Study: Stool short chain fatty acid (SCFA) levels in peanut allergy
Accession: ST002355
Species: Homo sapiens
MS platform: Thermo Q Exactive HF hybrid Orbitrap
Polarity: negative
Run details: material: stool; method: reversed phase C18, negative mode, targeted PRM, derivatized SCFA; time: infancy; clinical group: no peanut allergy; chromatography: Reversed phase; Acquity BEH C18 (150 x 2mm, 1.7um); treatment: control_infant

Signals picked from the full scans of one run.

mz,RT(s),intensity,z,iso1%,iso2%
280.939,510,4.7e3,-,-,-
223.902,511,7.7e3,-,-,-
318.875,511,5.2e3,-,-,-
171.947,511,4.9e3,-,-,-
286.913,511,7.7e3,-,-,-
352.873,511,6.7e3,-,-,-
188.907,511,5.3e3,-,-,-
421.843,511,4.8e3,-,-,-
453.927,511,4.6e3,-,-,-
180.930,511,9.1e3,-,-,-
174.915,512,1.9e4,-,-,-
174.998,512,1.6e4,-,-,-
252.115,512,1.0e4,-,-,-
182.900,512,9.7e3,-,-,-
377.845,512,6.9e3,-,-,-
298.121,512,6.1e3,-,-,-
169.050,512,5.4e3,-,-,-
315.112,512,5.0e3,-,-,-
341.906,512,4.7e3,-,-,-
456.880,512,4.9e3,-,-,-
257.820,512,4.8e3,-,-,-
392.847,512,4.7e3,-,-,-
185.916,513,5.7e3,-,-,-
292.909,513,1.2e4,-,-,-
298.888,513,4.8e3,-,-,-
213.113,513,8.0e3,-,-,-
226.928,513,5.7e3,-,-,-
292.987,514,1.1e4,-,-,-
242.876,514,7.3e3,-,-,-
284.932,514,4.7e3,-,-,-
324.943,514,6.0e3,-,-,-
177.952,514,4.9e3,-,-,-
363.890,514,4.9e3,-,-,-
226.900,514,4.9e3,-,-,-
221.903,514,1.1e4,-,-,-
209.834,514,8.2e3,-,-,-
196.025,514,5.8e3,-,-,-
156.895,514,6.1e3,-,-,-
240.903,514,4.9e3,-,-,-
401.883,514,4.9e3,-,-,-
305.918,515,1.3e4,-,-,-
174.914,515,2.2e4,-,-,-
235.862,515,1.4e4,-,-,-
180.929,515,1.1e4,-,-,-
488.101,515,8.9e3,-,-,-
237.956,515,4.6e3,-,-,-
482.878,515,6.4e3,-,-,-
288.915,515,5.6e3,-,-,-
279.615,516,1.2e4,-,-,-
164.999,516,5.2e3,-,-,-
207.985,516,4.8e3,-,-,-
174.997,517,1.9e4,-,-,-
235.991,517,1.2e4,-,-,-
181.016,517,9.2e3,-,-,-
189.053,517,6.0e3,-,-,-
236.979,518,4.9e3,-,-,-
216.937,518,4.7e3,-,-,-
356.925,518,4.7e3,-,-,-
222.052,518,1.0e4,-,-,-
325.863,518,8.9e3,-,-,-
219.923,518,7.2e3,-,-,-
284.932,518,5.5e3,-,-,-
235.862,518,1.3e4,-,-,-
267.887,518,5.9e3,-,-,-
227.967,518,5.7e3,-,-,-
171.019,518,5.5e3,-,-,-
174.915,518,2.1e4,-,-,-
488.007,518,6.9e3,-,-,-
416.114,518,6.2e3,-,-,-
198.922,518,5.6e3,-,-,-
487.993,518,5.3e3,-,-,-
290.950,518,5.0e3,-,-,-
445.066,519,2.4e4,1,21,34
426.084,519,1.7e4,-,-,-
164.046,519,7.9e3,-,-,-
301.031,519,5.7e3,-,-,-
216.967,519,6.3e3,-,-,-
444.892,519,6.3e3,-,-,-
471.139,519,6.1e3,-,-,-
487.032,519,6.0e3,-,-,-
424.080,519,4.8e3,-,-,-
234.052,519,1.3e4,-,-,-
472.085,519,1.0e4,-,-,-
477.076,519,7.5e3,-,-,-
489.032,519,7.3e3,-,-,-
485.074,519,8.9e3,-,-,-
489.001,519,7.0e3,-,-,-
373.091,519,6.4e3,-,-,-
289.891,519,5.4e3,-,-,-
287.913,519,5.4e3,-,-,-
342.826,519,5.0e3,-,-,-
182.921,520,1.6e4,-,-,-
467.033,520,1.5e4,-,-,-
235.991,520,1.4e4,-,-,-
491.071,520,1.2e4,-,-,-
373.157,520,6.9e3,-,-,-
471.059,520,6.1e3,-,-,-
425.089,520,5.5e3,-,-,-
469.031,520,1.2e4,-,-,-
181.016,520,1.1e4,-,-,-
311.164,520,7.7e3,-,-,-
326.855,520,6.5e3,-,-,-
207.984,520,5.3e3,-,-,-
192.971,520,4.9e3,-,-,-
400.910,520,6.1e3,-,-,-
241.133,521,9.3e3,-,-,-
298.157,521,5.8e3,-,-,-
317.893,521,5.6e3,-,-,-
199.097,521,5.0e3,-,-,-
447.222,521,1.7e4,-,-,-
373.906,521,9.8e3,-,-,-
366.888,521,5.1e3,-,-,-
174.997,521,2.1e4,-,-,-
339.912,521,8.4e3,-,-,-
271.902,521,7.1e3,-,-,-
184.918,521,6.2e3,-,-,-
489.830,521,6.1e3,-,-,-
164.999,521,4.6e3,-,-,-
274.961,522,6.2e3,-,-,-
166.014,522,5.0e3,-,-,-
444.892,522,4.9e3,-,-,-
445.833,522,4.9e3,-,-,-
162.838,522,7.4e3,-,-,-
182.946,522,7.1e3,-,-,-
243.011,523,5.9e3,-,-,-
168.002,523,9.8e3,-,-,-
384.863,523,4.6e3,-,-,-
318.953,523,6.7e3,-,-,-
244.099,523,5.4e3,-,-,-
247.065,523,5.1e3,-,-,-
211.097,524,1.3e4,-,-,-
420.842,524,2.4e4,-,-,-
309.857,524,1.1e4,-,-,-
182.921,524,1.0e4,-,-,-
414.157,524,6.2e3,-,-,-
208.073,524,5.4e3,-,-,-
169.086,524,5.2e3,-,-,-
196.025,524,5.0e3,-,-,-
210.929,524,4.6e3,-,-,-
277.185,524,4.6e3,-,-,-
443.866,524,2.3e4,-,-,-
174.914,524,2.2e4,-,-,-
436.878,524,1.4e4,-,-,-
235.862,524,1.3e4,-,-,-
180.929,524,1.1e4,-,-,-
188.907,524,5.0e3,-,-,-
246.887,525,1.8e4,-,-,-
200.998,525,1.1e4,-,-,-
250.888,525,8.4e3,-,-,-
280.939,525,5.2e3,-,-,-
488.101,525,1.6e4,-,-,-
411.856,525,5.6e3,-,-,-
231.956,525,5.1e3,-,-,-
308.908,525,4.8e3,-,-,-
435.895,525,4.7e3,-,-,-
433.838,526,5.3e3,-,-,-
182.921,526,1.2e4,-,-,-
430.862,526,7.3e3,-,-,-
207.837,526,2.2e4,-,-,-
266.079,526,2.0e4,-,-,-
277.915,526,1.5e4,-,-,-
180.923,527,2.7e4,-,-,-
174.997,527,2.1e4,-,-,-
199.899,527,8.8e3,-,-,-
169.050,527,5.2e3,-,-,-
236.068,527,8.3e3,-,-,-
391.898,527,5.8e3,-,-,-
419.108,527,8.0e3,-,-,-
165.930,527,5.6e3,-,-,-
356.112,527,1.4e4,-,-,-
360.975,527,5.8e3,-,-,-
278.972,528,6.5e3,-,-,-
363.877,528,5.1e3,-,-,-
319.890,528,4.8e3,-,-,-
240.903,528,4.8e3,-,-,-
343.894,528,4.8e3,-,-,-
235.991,529,1.3e4,-,-,-
181.016,529,9.9e3,-,-,-
267.873,529,7.0e3,-,-,-
237.956,529,5.1e3,-,-,-
298.888,529,6.0e3,-,-,-
174.915,530,1.9e4,-,-,-
421.843,530,5.1e3,-,-,-
389.892,530,6.4e3,-,-,-
441.893,530,4.7e3,-,-,-
294.986,531,9.9e3,-,-,-
172.929,531,5.3e3,-,-,-
401.883,531,5.0e3,-,-,-
210.930,531,4.9e3,-,-,-
198.922,531,6.0e3,-,-,-
234.052,531,4.8e3,-,-,-
174.997,531,2.0e4,-,-,-
235.991,531,1.3e4,-,-,-
181.016,531,9.7e3,-,-,-
256.921,531,5.9e3,-,-,-
224.883,531,5.1e3,-,-,-
282.950,531,1.1e4,-,-,-
416.848,531,6.4e3,-,-,-
255.822,532,5.3e3,-,-,-
196.025,532,5.2e3,-,-,-
360.975,532,5.2e3,-,-,-
281.003,533,9.0e3,-,-,-
243.011,533,5.3e3,-,-,-
420.860,533,4.9e3,-,-,-
289.891,533,4.8e3,-,-,-
231.956,533,4.7e3,-,-,-
484.160,533,1.1e4,-,-,-
261.893,534,8.9e3,-,-,-
441.893,534,4.6e3,-,-,-
199.899,534,9.2e3,-,-,-
380.924,534,4.6e3,-,-,-
174.914,534,2.3e4,-,-,-
235.862,534,1.4e4,-,-,-
180.930,534,1.0e4,-,-,-
285.126,534,4.8e3,-,-,-
292.871,534,4.6e3,-,-,-
181.974,535,2.7e4,-,-,-
410.879,535,4.6e3,-,-,-
209.935,535,1.4e4,-,-,-
339.912,535,8.2e3,-,-,-
209.919,535,7.0e3,-,-,-
182.921,536,1.3e4,-,-,-
255.951,536,1.5e4,-,-,-
223.902,536,8.6e3,-,-,-
417.926,536,7.8e3,-,-,-
401.883,536,5.5e3,-,-,-
290.950,536,5.2e3,-,-,-
290.874,536,5.2e3,-,-,-
433.838,537,5.7e3,-,-,-
421.843,537,5.5e3,-,-,-
159.102,537,1.1e4,-,-,-
438.875,537,7.9e3,-,-,-
444.892,537,6.3e3,-,-,-
199.899,537,8.9e3,-,-,-
400.910,537,7.5e3,-,-,-
377.219,537,5.9e3,-,-,-
243.011,537,5.9e3,-,-,-
365.141,537,5.4e3,-,-,-
387.877,537,4.7e3,-,-,-
185.916,537,6.4e3,-,-,-
183.913,537,5.2e3,-,-,-
237.111,538,2.5e4,-,-,-
193.926,538,6.6e3,-,-,-
160.841,538,6.2e3,-,-,-
207.985,538,5.8e3,-,-,-
210.930,538,5.4e3,-,-,-
423.844,538,4.8e3,-,-,-
174.997,538,2.1e4,-,-,-
235.991,538,1.4e4,-,-,-
181.016,538,1.0e4,-,-,-
194.966,538,4.7e3,-,-,-
214.019,538,1.7e4,-,-,-
196.922,538,1.1e4,-,-,-
363.006,538,8.8e3,-,-,-
339.911,538,7.8e3,-,-,-
187.873,538,6.2e3,-,-,-
302.092,538,1.0e4,-,-,-
305.099,538,8.6e3,-,-,-
300.920,538,6.3e3,-,-,-
365.004,538,5.3e3,-,-,-
261.920,538,4.6e3,-,-,-
174.914,539,2.2e4,-,-,-
329.111,539,2.1e4,-,-,-
334.103,539,1.8e4,-,-,-
180.929,539,1.1e4,-,-,-
457.205,539,8.5e3,-,-,-
272.955,539,6.1e3,-,-,-
355.856,539,6.0e3,-,-,-
278.972,539,4.9e3,-,-,-
166.014,539,5.3e3,-,-,-
259.156,539,5.1e3,-,-,-
189.921,540,1.5e4,-,-,-
174.996,540,1.9e4,-,-,-
242.876,540,6.4e3,-,-,-
199.002,540,5.5e3,-,-,-
182.921,541,1.2e4,-,-,-
339.911,541,8.0e3,-,-,-
366.888,541,5.6e3,-,-,-
280.939,541,5.3e3,-,-,-
288.915,541,4.7e3,-,-,-
216.967,542,6.3e3,-,-,-
196.947,542,8.0e3,-,-,-
308.908,542,5.0e3,-,-,-
344.980,543,1.8e4,-,-,-
235.990,543,1.2e4,-,-,-
181.016,543,9.6e3,-,-,-
256.938,543,4.6e3,-,-,-
329.839,543,6.8e3,-,-,-
174.926,543,6.0e3,-,-,-
323.939,543,5.5e3,-,-,-
208.073,543,5.2e3,-,-,-
207.984,543,4.6e3,-,-,-
297.993,543,9.0e3,-,-,-
276.923,543,4.7e3,-,-,-
225.916,543,6.5e3,-,-,-
276.980,543,4.8e3,-,-,-
174.916,544,1.6e4,-,-,-
235.991,544,1.3e4,-,-,-
342.826,544,4.6e3,-,-,-
222.984,544,6.0e3,-,-,-
183.913,544,5.7e3,-,-,-
172.867,545,4.8e3,-,-,-
267.887,545,4.7e3,-,-,-
435.895,545,5.1e3,-,-,-
190.888,545,5.6e3,-,-,-
239.015,545,5.4e3,-,-,-
326.188,545,1.3e4,-,-,-
160.935,545,8.8e3,-,-,-
339.912,546,8.3e3,-,-,-
317.893,546,5.4e3,-,-,-
401.883,546,5.0e3,-,-,-
214.949,546,4.9e3,-,-,-
442.149,546,1.2e4,-,-,-
344.050,546,7.2e3,-,-,-
301.031,546,5.0e3,-,-,-
289.891,546,4.8e3,-,-,-
246.158,547,8.2e3,-,-,-
365.890,547,7.9e3,-,-,-
363.890,547,5.8e3,-,-,-
261.915,547,5.5e3,-,-,-
227.967,547,5.0e3,-,-,-
164.999,547,5.0e3,-,-,-
235.862,547,1.4e4,-,-,-
280.131,547,6.3e3,-,-,-
272.945,547,5.4e3,-,-,-
421.843,547,5.3e3,-,-,-
151.039,547,1.5e4,-,-,-
359.154,547,8.2e3,-,-,-
291.167,547,8.0e3,-,-,-
354.898,547,4.7e3,-,-,-
342.052,547,1.3e4,-,-,-
243.148,547,1.1e4,-,-,-
258.029,547,5.2e3,-,-,-
363.870,548,8.4e3,-,-,-
232.987,548,4.8e3,-,-,-
215.010,548,1.3e4,-,-,-
318.876,548,8.0e3,-,-,-
285.048,548,6.9e3,-,-,-
165.894,548,9.9e3,-,-,-
230.900,548,6.2e3,-,-,-
324.176,548,5.8e3,-,-,-
191.932,549,7.7e3,-,-,-
392.870,549,6.2e3,-,-,-
163.897,549,2.6e4,-,-,-
366.888,549,5.6e3,-,-,-
174.997,549,2.1e4,-,-,-
235.991,549,1.4e4,-,-,-
181.016,549,1.0e4,-,-,-
458.863,549,7.5e3,-,-,-
191.071,549,6.8e3,-,-,-
311.169,550,1.8e4,-,-,-
171.947,550,6.7e3,-,-,-
276.923,550,5.2e3,-,-,-
272.955,550,5.1e3,-,-,-
343.894,550,4.7e3,-,-,-
323.910,550,6.6e3,-,-,-
316.875,550,6.1e3,-,-,-
423.844,550,5.9e3,-,-,-
180.930,550,8.5e3,-,-,-
263.890,550,7.1e3,-,-,-
365.890,550,7.1e3,-,-,-
299.100,550,6.4e3,-,-,-
290.874,550,4.9e3,-,-,-
410.813,550,4.8e3,-,-,-
219.950,551,1.0e4,-,-,-
365.903,551,5.2e3,-,-,-
433.838,551,4.9e3,-,-,-
264.910,551,6.7e3,-,-,-
348.860,551,4.8e3,-,-,-
190.947,551,1.1e4,-,-,-
339.912,551,7.2e3,-,-,-
193.932,551,6.4e3,-,-,-
453.927,551,5.0e3,-,-,-
174.887,551,1.0e4,-,-,-
247.963,551,5.7e3,-,-,-
280.939,551,5.6e3,-,-,-
324.883,552,8.6e3,-,-,-
207.985,552,6.1e3,-,-,-
489.872,552,5.9e3,-,-,-
339.111,552,2.5e4,1,18,-
196.947,553,9.5e3,-,-,-
235.863,553,1.3e4,-,-,-
201.932,553,1.2e4,-,-,-
180.930,553,1.1e4,-,-,-
174.914,554,2.5e4,-,-,-
337.058,554,2.5e4,-,-,-
284.132,554,2.4e4,-,-,-
448.043,554,2.3e4,-,-,-
339.054,554,1.9e4,-,-,-
174.996,555,2.5e4,-,-,-
382.052,555,2.2e4,-,-,-
235.991,555,1.8e4,-,-,-
153.052,555,1.8e4,-,-,-
352.081,555,1.7e4,-,-,-
440.066,555,1.7e4,-,-,-
372.023,556,2.3e4,-,-,-
200.998,556,1.2e4,-,-,-
259.910,556,2.6e4,-,-,-
209.935,556,1.9e4,-,-,-
385.091,557,1.8e4,-,-,-
